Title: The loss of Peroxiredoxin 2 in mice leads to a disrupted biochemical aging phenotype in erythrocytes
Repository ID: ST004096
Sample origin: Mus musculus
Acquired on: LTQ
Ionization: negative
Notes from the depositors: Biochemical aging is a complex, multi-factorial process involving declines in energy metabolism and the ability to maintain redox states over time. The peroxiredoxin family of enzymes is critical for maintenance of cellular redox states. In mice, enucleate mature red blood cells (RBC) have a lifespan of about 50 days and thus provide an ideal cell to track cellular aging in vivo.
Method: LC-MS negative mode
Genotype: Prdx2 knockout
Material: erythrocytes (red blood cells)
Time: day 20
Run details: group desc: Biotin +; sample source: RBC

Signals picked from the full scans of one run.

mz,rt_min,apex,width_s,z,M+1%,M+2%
398.2,5.21,1.6e4,2,-,-,-
199.2,5.22,3.5e5,2,1,14,-
359.1,5.23,3.3e4,2,-,-,-
367.2,5.23,2.3e4,2,-,-,-
646.1,5.23,1.5e5,2,1,42,-
632.1,5.23,2.9e4,3,1,39,13
295.3,5.24,2.0e4,4,-,-,-
456.6,5.25,6.1e5,2,1,22,4
106.3,5.25,5.0e4,5,-,-,-
386.9,5.25,2.9e4,1,1,24,-
412.8,5.26,1.5e5,2,1,22,8
395.3,5.26,4.2e4,3,1,29,-
474.7,5.26,3.7e4,3,-,-,-
453.2,5.26,3.4e4,2,-,-,-
417.2,5.26,2.9e4,3,1,40,14
444.2,5.26,2.8e4,2,-,-,-
454.5,5.26,2.4e4,4,-,-,-
488.2,5.26,1.9e4,2,-,-,-
487.4,5.26,1.9e4,2,-,-,-
443.2,5.26,1.7e4,3,-,-,-
455.4,5.26,7.1e4,3,-,-,-
265.3,5.26,3.7e4,2,-,-,-
357.0,5.26,3.4e4,2,-,-,-
418.7,5.26,3.2e4,3,-,-,-
397.3,5.26,2.7e4,3,-,-,-
474.5,5.26,2.0e4,3,-,-,-
371.1,5.26,1.7e4,3,-,-,-
297.3,5.27,9.7e4,3,1,23,-
296.4,5.27,7.0e4,2,-,-,-
250.4,5.27,3.5e4,3,-,-,-
282.4,5.27,1.6e4,6,-,-,-
225.2,5.28,5.1e4,2,1,15,-
339.4,5.28,1.7e4,2,-,-,-
273.1,5.28,2.6e4,4,-,-,-
439.3,5.28,2.5e4,2,-,-,-
286.3,5.28,2.3e4,2,-,-,-
238.4,5.28,1.7e4,2,-,-,-
213.2,5.29,2.7e7,2,1,13,1
426.9,5.29,1.1e6,2,1,24,9
258.9,5.29,4.1e5,2,1,16,5
426.1,5.29,2.0e5,3,-,-,-
163.2,5.29,4.2e4,5,-,-,-
405.4,5.29,4.0e4,2,-,-,-
113.1,5.29,3.9e4,13,-,-,-
150.3,5.29,3.3e4,2,-,-,-
329.3,5.29,2.9e4,3,-,-,-
367.2,5.29,2.8e4,2,-,-,-
287.3,5.29,2.6e4,2,-,-,-
535.9,5.29,2.4e4,1,1,57,-
102.0,5.29,2.4e4,2,-,-,-
344.1,5.29,2.0e4,4,-,-,-
169.1,5.29,1.8e4,2,-,-,-
305.1,5.29,1.6e4,3,-,-,-
588.5,5.29,1.6e4,3,-,-,-
277.2,5.30,2.0e5,3,-,-,-
310.4,5.30,7.2e4,2,-,-,-
338.1,5.30,3.7e4,2,-,-,-
328.3,5.30,2.8e4,2,-,-,-
372.1,5.30,1.8e4,3,-,-,-
338.8,5.30,2.0e5,2,-,-,-
299.3,5.30,1.4e5,2,-,-,-
446.5,5.30,6.5e4,2,-,-,-
384.8,5.30,5.5e4,3,-,-,-
400.4,5.30,2.1e4,3,-,-,-
359.2,5.31,5.7e4,2,1,26,23
383.0,5.31,4.4e4,3,1,25,-
399.1,5.31,4.0e4,2,-,-,-
460.4,5.31,2.6e4,3,-,-,-
400.0,5.31,1.7e4,3,-,-,-
385.2,5.32,1.5e5,1,1,28,-
409.4,5.32,5.9e4,3,1,32,-
413.1,5.32,2.4e4,2,-,-,-
275.3,5.32,1.9e4,3,-,-,-
311.3,5.32,1.9e5,2,1,18,11
372.8,5.32,7.1e4,3,1,33,-
475.4,5.32,1.9e4,3,-,-,-
239.3,5.34,4.0e4,2,1,19,-
513.1,5.34,2.0e4,1,-,-,-
254.4,5.34,1.3e7,2,1,14,2
253.5,5.34,4.6e6,2,-,-,-
509.3,5.34,4.8e5,1,1,18,3
251.5,5.34,2.2e5,2,-,-,-
300.2,5.34,1.4e5,2,-,-,-
507.3,5.34,1.3e5,1,-,-,-
299.4,5.34,1.0e5,2,-,-,-
421.3,5.34,7.7e4,1,1,43,20
321.3,5.34,3.6e4,1,1,27,-
295.3,5.34,2.9e4,2,-,-,-
315.1,5.34,2.0e4,1,-,-,-
296.4,5.34,1.6e4,2,-,-,-
252.5,5.35,9.1e5,2,-,-,-
508.3,5.35,2.8e5,1,-,-,-
250.5,5.35,5.0e4,2,-,-,-
506.4,5.35,3.5e4,2,-,-,-
249.5,5.35,3.3e4,2,-,-,-
505.3,5.35,3.0e4,3,-,-,-
435.3,5.35,1.6e4,3,1,42,-
227.3,5.35,1.6e6,2,1,15,2
291.3,5.35,1.8e5,2,1,18,26
482.1,5.35,5.7e4,1,1,29,-
